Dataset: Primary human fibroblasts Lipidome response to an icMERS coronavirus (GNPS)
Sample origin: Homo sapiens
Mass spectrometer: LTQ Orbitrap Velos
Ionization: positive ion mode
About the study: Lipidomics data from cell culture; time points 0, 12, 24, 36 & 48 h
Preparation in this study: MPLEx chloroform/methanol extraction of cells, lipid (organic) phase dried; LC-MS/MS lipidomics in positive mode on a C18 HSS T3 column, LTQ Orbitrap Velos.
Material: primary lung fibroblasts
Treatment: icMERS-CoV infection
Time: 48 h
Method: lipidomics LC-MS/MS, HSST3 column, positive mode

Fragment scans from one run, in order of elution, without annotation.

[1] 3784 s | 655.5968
(638.6343,186),(637.7358,999),(636.9235,111),(619.8137,51),(599.4594,321),(597.6396,193),(581.6685,47),(563.6566,41),(550.6876,65),(524.6190,350),(483.4738,43),(387.4740,106),(385.3597,61),(384.4225,52),(371.3365,98),(357.3158,49),(356.3711,132),(341.3633,115),(315.3351,78),(311.2256,287),(297.2082,87),(293.2083,78)

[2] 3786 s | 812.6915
(795.7174,60),(794.8009,835),(776.9797,25),(768.9043,21),(756.6815,85),(754.8969,47),(753.6858,999),(752.6025,36),(725.7455,131),(714.7838,68),(703.5568,19),(671.8763,91),(650.8658,38),(632.7687,162),(629.7068,112),(628.4913,55),(627.6106,532),(605.7753,110),(511.5463,20),(207.9869,127),(185.1102,37),(184.0437,350)

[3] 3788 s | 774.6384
(757.7590,29),(756.8157,111),(755.8434,40),(738.8795,12),(731.6414,43),(716.7363,13),(715.5541,11),(714.7722,17),(633.6881,369),(589.7111,12),(510.5142,18),(390.3896,30),(385.3885,13),(185.2000,16),(184.0251,999)

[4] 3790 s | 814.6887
(797.8625,24),(796.8567,500),(794.9113,11),(771.3489,21),(756.9193,18),(755.7996,45),(754.9341,28),(737.8057,13),(673.7133,195),(634.6880,14),(632.8213,11),(629.6667,233),(558.7771,10),(185.0310,144),(184.0450,999)

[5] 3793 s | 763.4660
(748.4564,32),(747.3497,542),(745.9166,154),(706.2428,31),(640.6699,417),(623.6448,127),(579.6112,77),(509.1899,43),(508.2922,35),(507.3733,71),(408.4542,999),(407.4044,305),(389.4713,134),(387.3798,28),(323.0374,54),(321.9868,225),(285.0690,43),(284.0536,40),(283.0959,51),(281.1690,34),(185.0848,171),(184.0297,642)

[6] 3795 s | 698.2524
(415.0354,14),(369.1210,196),(359.0280,35),(355.0689,108),(341.0171,14),(313.1130,80),(312.2971,43),(311.2935,55),(299.0611,559),(295.1024,440),(285.0090,23),(281.0506,304),(239.0942,669),(227.0215,44),(225.0424,861),(221.0837,999),(209.0110,42),(207.0316,58),(167.0550,191),(149.0445,641),(147.0652,29)

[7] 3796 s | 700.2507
(371.1193,106),(301.0582,248),(300.0615,191),(299.0608,439),(297.0996,196),(296.1034,98),(295.1021,289),(283.0476,150),(282.0509,102),(281.0502,239),(241.0905,217),(240.0946,198),(239.0940,646),(227.0382,315),(226.0422,263),(225.0422,946),(223.0799,288),(222.0840,263),(221.0835,999),(167.0549,245),(151.0411,125),(149.0444,810)

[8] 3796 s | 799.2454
(787.4062,33),(781.7584,58),(780.7466,68),(741.7122,72),(736.7598,83),(622.1035,47),(392.3109,39),(321.7419,35),(284.2832,80),(283.2781,122),(267.2769,125),(266.2744,661),(265.2711,999),(264.2677,593),(253.2714,116),(252.2679,44),(224.0950,38),(219.1232,33),(206.0209,34),(185.0755,67),(184.0726,801),(109.1013,53)

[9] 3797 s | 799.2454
(781.9177,557),(780.9962,546),(756.6667,84),(755.6620,156),(741.8129,131),(740.6847,412),(739.6014,589),(710.8289,120),(636.8680,363),(635.8120,201),(634.9667,163),(620.8436,178),(619.7727,229),(618.7896,999),(617.7380,614),(616.7888,862),(615.7669,340),(547.4794,93),(266.3011,366),(265.2795,509),(264.3066,310),(184.0467,655)

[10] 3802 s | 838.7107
(779.6108,22),(773.5410,30),(655.6187,305),(654.6106,37),(633.5757,31),(615.6266,16),(264.2672,19),(207.9976,11),(185.0769,34),(184.0728,999),(146.9814,244),(124.9996,50)

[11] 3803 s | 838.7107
(829.9636,11),(821.8199,31),(820.8385,85),(803.8749,12),(802.6306,10),(791.6724,179),(780.7023,30),(779.7345,999),(778.7749,75),(761.6122,108),(697.7225,65),(658.8552,12),(655.7516,86),(653.6976,121),(184.0179,61)

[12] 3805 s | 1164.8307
(1147.8491,112),(1147.2136,999),(1133.1482,243),(1109.0856,111),(1107.3173,155),(1105.0603,143),(1102.0266,160),(1095.7424,125),(1077.3490,144),(1033.2134,120),(1029.0757,184),(996.0277,133),(904.9144,144),(898.8755,134),(827.9829,138),(802.8500,106),(743.4929,158),(678.9757,114),(660.9496,139),(600.6671,112),(583.5309,208),(568.7414,178)

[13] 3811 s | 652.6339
(636.6377,257),(635.6943,221),(634.6460,94),(625.8296,19),(623.8445,24),(619.0282,19),(617.5902,29),(607.7714,45),(597.6616,106),(595.6953,63),(594.6791,999),(593.7891,105),(583.4922,25),(566.8015,22),(555.7068,20),(541.4009,26),(522.7074,81),(311.2764,92),(310.3846,59),(309.3315,72),(298.3112,30),(297.3173,65)

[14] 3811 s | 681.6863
(673.2101,56),(664.7098,175),(663.7464,999),(662.8966,170),(646.7368,49),(645.7968,68),(625.6022,605),(624.5610,51),(623.5239,210),(621.5468,133),(618.6409,64),(605.6854,114),(597.9278,48),(594.7344,369),(564.9977,44),(550.8464,103),(415.3352,228),(411.4242,41),(397.4604,133),(383.4172,42),(341.3231,490),(240.0916,47)

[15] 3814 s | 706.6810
(690.6130,34),(689.7887,244),(688.8333,491),(687.8920,155),(671.8314,111),(670.7565,28),(650.6847,41),(648.6826,999),(646.8846,86),(631.4147,37),(630.7096,623),(620.4480,29),(601.6734,60),(580.4634,733),(579.4724,679),(565.6904,380),(552.0035,32),(454.3376,57),(453.3346,84),(364.4514,27),(356.3110,29),(184.0247,622)

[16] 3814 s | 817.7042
(800.8873,15),(799.8557,318),(798.9613,13),(758.7343,12),(757.7858,14),(310.3168,13),(309.3661,33),(186.0219,75),(185.0070,252),(184.0396,999)

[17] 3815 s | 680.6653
(663.6746,386),(662.7872,999),(662.0660,140),(650.7262,36),(645.7872,94),(644.7144,89),(634.7125,40),(624.7108,170),(624.0189,63),(622.7551,430),(620.8549,85),(619.9820,41),(617.8271,28),(607.7359,44),(606.6326,45),(604.7868,190),(603.7563,40),(593.6655,298),(575.6269,62),(568.6762,33),(409.3961,29),(383.3940,47)

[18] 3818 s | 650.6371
(642.2148,12),(633.8156,327),(632.7453,999),(630.8864,15),(618.6971,34),(615.7936,39),(614.7131,44),(606.7966,14),(604.8079,20),(594.5599,36),(593.7507,13),(592.8125,29),(592.1006,25),(590.8829,38),(587.8471,10),(576.6505,12),(550.7499,17),(538.5251,12),(384.4396,11),(311.2861,10),(310.3727,12)

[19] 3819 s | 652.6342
(644.1985,61),(635.6566,470),(634.8093,999),(620.8439,36),(618.8238,41),(617.7828,65),(616.9396,51),(599.7746,23),(594.8394,53),(579.5826,33),(565.7748,92),(564.5539,23),(534.6835,29),(521.7111,30),(493.4516,26),(438.7098,23),(436.4631,48),(368.4262,60),(312.3277,34),(297.3327,38),(273.2822,24),(268.2533,29)

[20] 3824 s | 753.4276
(736.5231,340),(735.9004,170),(735.0651,41),(733.9617,14),(710.6663,11),(697.6729,163),(641.5862,20),(629.7477,12),(628.7134,15),(622.8510,10),(612.7074,14),(393.3481,67),(392.3328,72),(380.0728,37),(379.4390,999),(362.4094,24),(340.0520,179),(291.3140,10),(279.2432,10)

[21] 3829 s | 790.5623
(773.8022,10),(772.8810,77),(771.8544,47),(747.6527,20),(731.7921,13),(666.7957,31),(649.5783,47),(606.6689,14),(605.6442,621),(591.3498,15),(525.4637,10),(186.0081,33),(184.9975,130),(184.0181,999)

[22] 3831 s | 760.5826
(743.8844,15),(742.8461,56),(741.8547,22),(619.6838,210),(505.1965,46),(504.3620,24),(503.1444,13),(496.4241,11),(431.2021,22),(430.1255,11),(429.1721,15),(421.4408,11),(283.1069,19),(282.0529,13),(281.0183,31),(184.8754,27),(184.0084,999)

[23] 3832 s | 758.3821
(741.8945,78),(740.8314,652),(739.8842,292),(699.7224,89),(698.6628,153),(617.7097,78),(503.2074,992),(502.3937,71),(448.4669,160),(446.4069,62),(429.1674,610),(420.3846,999),(415.2380,86),(392.3853,386),(390.4114,61),(367.3436,101),(364.3976,86),(355.1204,182),(341.0693,209),(339.3234,177),(281.1188,899),(184.0610,962)

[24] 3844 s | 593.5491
(576.6582,65),(575.7007,275),(574.7151,54),(565.8384,74),(564.8008,115),(533.5938,13),(327.3897,307),(325.3861,16),(310.3639,236),(309.3761,999),(295.2817,13),(268.1823,13),(267.3051,260),(253.2690,262),(235.2537,38),(193.2393,14),(179.1916,18),(151.1537,30),(137.1617,36),(123.1101,29)

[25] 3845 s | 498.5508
(498.5500,999),(480.5405,108),(479.5373,329),(353.3961,38),(325.3653,31),(301.3289,31),(298.3373,51),(297.3340,322),(296.3306,195),(273.2975,47),(272.2942,44),(270.3061,61),(269.3026,431),(268.2995,338),(245.2662,29),(244.2630,30),(242.2748,29),(241.2713,264),(240.2681,258),(213.2402,25),(212.2367,26),(184.2056,37)

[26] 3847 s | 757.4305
(740.5400,817),(739.8523,999),(738.9556,367),(721.9403,161),(714.8118,61),(713.9546,82),(699.6039,71),(698.7283,387),(697.6536,441),(696.7097,65),(683.6200,69),(664.4678,63),(641.0038,131),(637.5673,56),(625.7852,57),(616.6645,100),(573.7009,71),(503.5977,63),(381.4478,889),(380.4473,380),(342.1264,104),(184.1721,195)

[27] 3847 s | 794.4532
(632.6291,29),(616.6378,42),(614.6185,18),(602.6171,12),(368.3881,15),(282.2783,107),(266.2825,10),(264.2677,999),(252.2678,112),(184.0726,556),(162.9551,12),(146.9818,10),(125.0003,12)

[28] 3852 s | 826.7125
(809.8251,66),(808.8235,931),(797.4928,68),(791.7720,37),(790.9760,47),(783.7703,165),(783.1144,63),(768.7302,90),(767.6593,999),(766.7516,65),(751.0392,42),(739.8064,26),(686.7136,33),(685.7441,587),(664.8411,36),(646.7449,90),(643.8067,26),(641.7442,53),(627.7449,32),(553.5090,28),(424.4827,28),(184.0147,618)

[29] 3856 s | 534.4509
(525.2225,59),(517.4403,378),(516.5755,999),(515.6097,120),(506.6905,40),(499.5114,44),(498.4188,116),(488.7394,41),(478.4948,45),(284.2733,167),(270.3098,44)

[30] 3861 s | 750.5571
(733.7288,191),(732.7977,604),(731.9755,286),(715.7401,65),(714.7985,75),(705.5452,210),(692.6658,92),(691.8257,59),(690.7396,107),(626.6660,467),(609.7551,209),(392.3871,313),(390.2820,583),(387.3460,287),(375.4586,62),(365.2705,63),(364.2749,522),(361.3726,130),(359.3367,72),(186.0359,63),(185.0465,344),(184.0214,999)

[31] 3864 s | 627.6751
(609.6252,23),(496.5433,999),(265.2710,16),(264.2675,22),(132.1378,183)

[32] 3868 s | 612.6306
(595.4764,194),(594.6660,246),(593.9268,58),(580.4376,28),(579.3507,61),(577.6871,56),(559.7449,43),(554.4004,40),(552.7043,36),(547.7732,26),(536.5679,28),(373.2438,85),(358.0445,121),(357.1029,999),(356.1068,461),(355.0977,552),(283.2346,80),(281.1051,57),(264.3168,137),(263.1322,26),(262.2811,565),(221.0806,49)

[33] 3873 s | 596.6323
(579.6828,297),(578.7446,999),(577.7433,667),(562.7658,179),(561.8108,87),(560.6941,934),(356.3896,113),(327.3664,105),(311.3588,158),(310.3602,76),(300.3304,122),(299.3571,77),(298.3448,69)

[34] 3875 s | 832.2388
(489.0540,21),(429.0872,55),(418.9938,67),(415.0351,224),(400.9833,101),(373.0791,18),(359.0274,290),(355.0687,999),(344.9752,117),(341.0168,140),(326.9642,26),(299.0608,519),(295.1026,20),(285.0087,286),(281.0503,312),(266.9982,34),(239.0940,261),(225.0421,212),(221.0835,393),(184.0727,128),(167.0549,104),(149.0444,353)

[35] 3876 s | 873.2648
(834.6135,48),(814.5781,98),(813.5714,217),(708.7020,42),(694.8227,45),(690.5851,69),(689.5803,93),(656.5352,46),(529.4340,39),(447.4974,45),(375.8340,41),(353.7520,41),(333.7513,42),(268.1761,49),(265.1459,44),(185.0750,72),(184.0725,999),(146.9809,260),(133.9749,47),(128.1327,44),(123.1156,52),(107.8920,41)

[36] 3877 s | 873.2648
(856.8816,37),(855.9318,243),(854.9585,540),(840.9460,54),(837.8821,42),(836.9329,56),(828.9374,39),(816.9136,42),(815.7646,48),(814.7191,580),(813.6927,999),(812.9003,124),(812.0914,51),(798.7452,39),(786.7257,48),(785.9615,38),(785.1083,58),(735.7786,36),(689.7235,44),(687.8672,171),(599.6736,134),(595.4127,37)

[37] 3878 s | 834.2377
(417.0332,192),(415.0349,182),(361.0250,203),(360.0278,128),(359.0274,275),(357.0664,680),(356.0693,473),(355.0687,999),(341.0166,129),(301.0580,240),(300.0612,210),(299.0609,582),(285.0087,283),(283.0477,125),(281.0503,341),(239.0940,331),(225.0421,279),(222.0841,125),(221.0835,523),(184.0726,261),(167.0549,143),(149.0444,559)

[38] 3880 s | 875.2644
(869.5178,139),(857.9512,677),(857.0000,999),(839.8793,180),(839.1310,108),(832.8231,218),(831.5743,453),(817.9528,95),(816.9241,525),(815.8776,992),(815.1422,329),(801.9246,112),(786.9287,140),(752.9657,110),(734.7163,468),(733.8182,522),(690.8696,301),(689.8723,291),(601.6956,218),(550.4346,85),(478.8132,89),(184.0127,211)

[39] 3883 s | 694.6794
(678.6389,33),(677.7950,999),(676.8613,803),(675.8281,77),(663.6670,27),(659.7593,160),(658.8779,72),(649.7224,38),(639.6700,52),(638.8002,51),(636.7292,321),(635.6968,31),(634.4248,50),(631.8292,34),(621.7841,44),(618.6844,102),(617.9161,34),(579.7816,80),(571.5490,27),(410.2607,39),(356.3788,29),(323.3201,35)

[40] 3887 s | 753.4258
(736.2698,511),(734.9550,83),(710.6992,26),(709.7587,23),(697.6909,52),(696.6890,35),(695.5408,20),(694.6779,14),(628.7420,19),(627.6733,10),(622.9506,13),(611.6048,14),(393.4306,85),(392.3295,109),(380.1885,24),(379.3828,999),(364.3868,17),(362.3352,28),(361.3949,332),(339.9834,153),(277.2987,17)

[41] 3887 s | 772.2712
(369.1208,142),(359.0270,24),(355.0690,121),(341.0166,12),(313.1129,60),(299.0609,497),(295.1023,347),(285.0089,33),(281.0504,293),(239.0941,666),(227.0213,41),(225.0422,806),(221.0836,999),(209.0111,35),(207.0313,53),(184.0728,337),(167.0550,172),(149.0444,569),(147.0650,26)

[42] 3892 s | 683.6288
(666.7929,118),(665.7781,376),(664.7930,118),(648.8359,21),(647.8179,40),(627.7172,51),(625.7239,61),(623.6807,26),(578.6527,149),(552.6915,594),(522.6682,26),(445.1944,32),(430.0620,27),(429.1062,999),(410.4423,74),(409.4013,46),(384.3269,118),(383.3528,70),(356.3840,26),(355.0899,167),(341.0490,162),(221.0975,24)

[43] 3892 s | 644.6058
(626.6220,38),(382.4022,20),(296.2940,14),(294.2781,66),(282.2782,64),(280.2626,175),(278.2831,68),(276.2675,316),(264.2678,351),(262.2521,999),(252.2679,43),(250.2521,163),(135.1163,13),(133.0859,12),(123.1163,18),(121.1005,15),(111.1164,11),(109.1008,25),(97.1008,10),(95.0853,30)

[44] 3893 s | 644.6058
(627.7083,83),(626.7793,999),(614.7936,132),(609.8328,41),(588.6597,16),(586.6272,20),(459.4443,17),(294.3151,16),(282.3316,12),(280.3195,29),(276.3384,115),(263.1144,17),(262.2945,321),(250.2767,23)

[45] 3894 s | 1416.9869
(1400.7559,285),(1400.1312,552),(1399.1571,999),(1362.6095,422),(1359.1837,360),(1357.4529,542),(1356.4943,334),(1319.3959,508),(1289.2693,559),(1253.3147,321),(1157.4961,591),(1150.9865,376),(1129.5411,286),(1120.0808,292),(1113.3083,342),(1112.4563,333),(1095.2986,333),(853.8683,304),(834.7803,303),(814.6801,330),(771.3640,345),(582.6637,341)

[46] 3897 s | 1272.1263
(1255.2026,194),(1254.2750,999),(1253.2601,139),(1228.4839,194),(1212.3945,226),(1198.0756,91),(1184.0089,168),(1168.1738,120),(1151.3197,113),(1126.4150,110),(1026.2180,101),(987.9906,92),(936.8425,102),(916.8540,93),(826.3176,131),(817.9000,140),(710.8376,220),(695.6976,144),(664.5359,96),(663.5568,117),(641.7719,88),(591.2808,89)

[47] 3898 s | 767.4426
(750.5857,315),(749.8409,415),(748.6735,84),(731.8201,24),(724.6902,18),(723.5591,17),(711.6229,213),(710.6796,63),(709.6051,45),(708.8302,39),(707.6132,49),(693.6732,30),(636.7316,21),(626.6724,113),(625.8123,33),(586.7109,37),(393.4143,999),(392.0795,16),(375.4089,350),(340.0222,201),(291.2951,23),(184.0415,27)

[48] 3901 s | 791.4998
(774.6096,200),(773.9230,158),(772.8037,75),(761.6445,21),(758.9153,20),(747.5239,30),(735.7563,12),(731.7924,19),(650.6711,30),(649.6591,20),(607.8179,23),(606.6707,924),(605.6405,140),(436.3441,16),(435.4913,999),(417.4846,515),(333.3417,16),(321.9888,190),(319.3671,17),(186.0670,17),(185.0536,48),(184.0532,317)

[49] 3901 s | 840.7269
(822.7924,23),(797.4776,15),(781.6230,248),(780.6052,21),(775.5509,61),(763.5114,31),(722.0816,13),(707.6520,15),(657.6304,348),(656.6237,58),(633.5677,14),(515.8690,16),(505.0806,13),(499.6883,13),(360.7718,15),(226.2573,13),(207.9969,24),(185.0764,50),(184.0727,999),(155.8236,14),(146.9810,112),(120.9654,14)

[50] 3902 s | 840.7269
(823.7393,38),(822.8174,542),(811.0984,11),(809.0687,12),(805.8959,17),(804.9862,15),(796.7863,11),(793.6610,200),(782.8512,61),(781.7568,999),(780.7562,132),(775.8083,17),(764.7194,11),(763.6566,76),(753.0017,22),(699.8175,43),(678.8394,20),(660.7770,61),(657.8748,42),(656.7060,20),(655.6848,274),(184.1035,81)

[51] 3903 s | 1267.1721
(1250.1693,122),(1249.3303,999),(1235.2344,197),(1231.2355,257),(1219.4152,160),(1208.5510,147),(1207.3203,491),(1203.2539,106),(1192.1693,130),(1166.1654,106),(1153.3956,123),(1094.1062,117),(1011.6794,111),(908.9879,118),(812.7955,102),(684.7831,195),(658.6646,263),(647.4885,102),(640.6573,134),(639.5834,270),(632.4661,112),(429.5240,141)

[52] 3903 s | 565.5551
(548.5304,139),(547.6630,519),(546.6952,187),(537.7339,233),(536.7336,263),(529.6533,43),(523.6707,55),(507.6829,49),(506.6606,44),(505.6104,48),(327.3990,247),(310.3479,167),(309.3669,999),(299.3598,212),(297.3054,109),(282.3031,137),(281.3463,646),(267.3102,70),(197.2301,52),(183.1929,71),(169.1376,70),(155.1466,60)

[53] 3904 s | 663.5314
(607.3889,25),(551.3267,210),(495.2639,999),(439.2019,366),(383.1392,67),(323.2244,11)

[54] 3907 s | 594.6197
(577.6744,279),(576.7564,819),(575.9229,63),(566.7925,24),(565.7310,42),(559.6820,62),(548.7040,25),(536.6977,178),(534.6620,26),(481.6781,28),(328.3759,428),(327.4029,117),(326.3943,25),(323.3847,391),(311.3403,71),(310.3763,999),(300.3191,118),(295.3272,562),(282.3485,31),(267.2944,492),(254.3116,44),(239.2389,122)

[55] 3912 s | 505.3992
(496.8164,97),(488.5287,999),(473.4581,116),(445.4035,110),(421.4960,249),(417.3845,111),(393.4334,189),(351.4021,166),(337.3382,191),(323.3492,184),(319.3706,86),(309.3057,163),(283.1822,114),(281.2566,206),(267.3279,110),(253.2434,124),(236.2833,85),(179.1540,93),(151.1265,283),(137.1115,85),(123.0584,116),(109.1452,139)

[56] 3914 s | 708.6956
(691.7821,890),(690.8506,999),(689.8662,190),(673.7263,239),(672.9677,73),(663.6531,233),(662.5988,67),(660.9850,76),(652.7048,373),(651.8149,256),(650.7565,997),(649.7079,73),(648.7928,86),(632.7151,539),(621.8087,158),(620.8439,77),(603.7285,191),(581.5415,136),(577.6618,73),(409.4657,293),(407.3201,86),(183.9999,147)

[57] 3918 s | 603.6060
(586.7830,61),(585.7200,999),(567.7009,94),(533.6234,65),(519.6039,145),(505.5605,108),(491.5413,104),(477.5565,130),(463.5402,128),(449.5043,127),(435.4901,123),(421.4921,126),(407.3850,100),(393.4098,97),(379.3866,97),(365.3735,104),(351.3875,78),(337.3573,98),(323.3140,70),(295.2238,60),(253.2402,312),(252.2766,698)

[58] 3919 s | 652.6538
(635.6962,170),(634.7925,999),(633.9118,65),(617.7509,33),(616.7419,54),(606.7447,40),(594.6296,24),(592.7261,21),(589.6860,71),(482.4998,20),(340.3705,23)

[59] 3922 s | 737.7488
(720.7651,614),(719.7239,999),(709.8367,55),(703.6384,39),(702.7305,911),(701.9246,158),(694.6809,40),(691.7432,43),(682.9060,52),(681.7125,547),(679.7666,197),(678.6620,96),(677.5570,106),(674.9894,84),(661.7500,42),(650.8718,263),(639.7916,53),(632.8644,78),(613.8105,79),(609.7395,44),(607.5914,53),(184.2044,48)

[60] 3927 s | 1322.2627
(1305.3489,87),(1304.4215,322),(1264.2938,28),(1262.3453,112),(1232.5671,27),(1220.4670,41),(1202.7614,28),(1186.0863,54),(1133.3107,50),(1112.0894,26),(980.2917,35),(952.8079,50),(812.2379,51),(730.1119,36),(694.9334,27),(685.8409,34),(684.6417,29),(673.7717,28),(672.8065,999),(617.5814,32),(557.6860,41),(533.7802,34)

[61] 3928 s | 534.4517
(525.5299,34),(517.5862,274),(516.6647,999),(515.8702,173),(506.7366,41),(505.8040,53),(504.5977,38),(499.7238,65),(498.7873,84),(492.4435,41),(476.4817,132),(475.6806,48),(474.5536,106),(473.8679,54),(447.4098,35),(422.5186,47),(352.7118,37),(322.3778,34),(319.2979,32),(296.3685,90),(266.3038,75),(264.2544,35)

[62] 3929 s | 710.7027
(693.8242,515),(692.7844,999),(691.8635,234),(678.8595,60),(675.7769,271),(674.7057,132),(666.8041,66),(655.6827,282),(654.6309,874),(653.6537,294),(652.7444,918),(651.8751,122),(650.7205,93),(647.8384,175),(634.7559,226),(633.8344,89),(623.6385,73),(598.7191,65),(579.7115,78),(552.4390,64),(493.5721,68),(341.1332,73)

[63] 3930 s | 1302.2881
(1285.3043,294),(1284.3993,999),(1270.2114,142),(1242.3645,436),(1182.1592,145),(1158.3705,207),(1154.3275,414),(1118.0011,154),(1074.9177,153),(1000.2185,156),(998.1021,178),(994.8197,160),(968.1772,163),(966.0737,157),(942.1919,150),(923.8821,213),(701.8879,160),(681.6648,135),(680.6198,189),(667.9918,162),(651.7125,207),(614.4828,133)
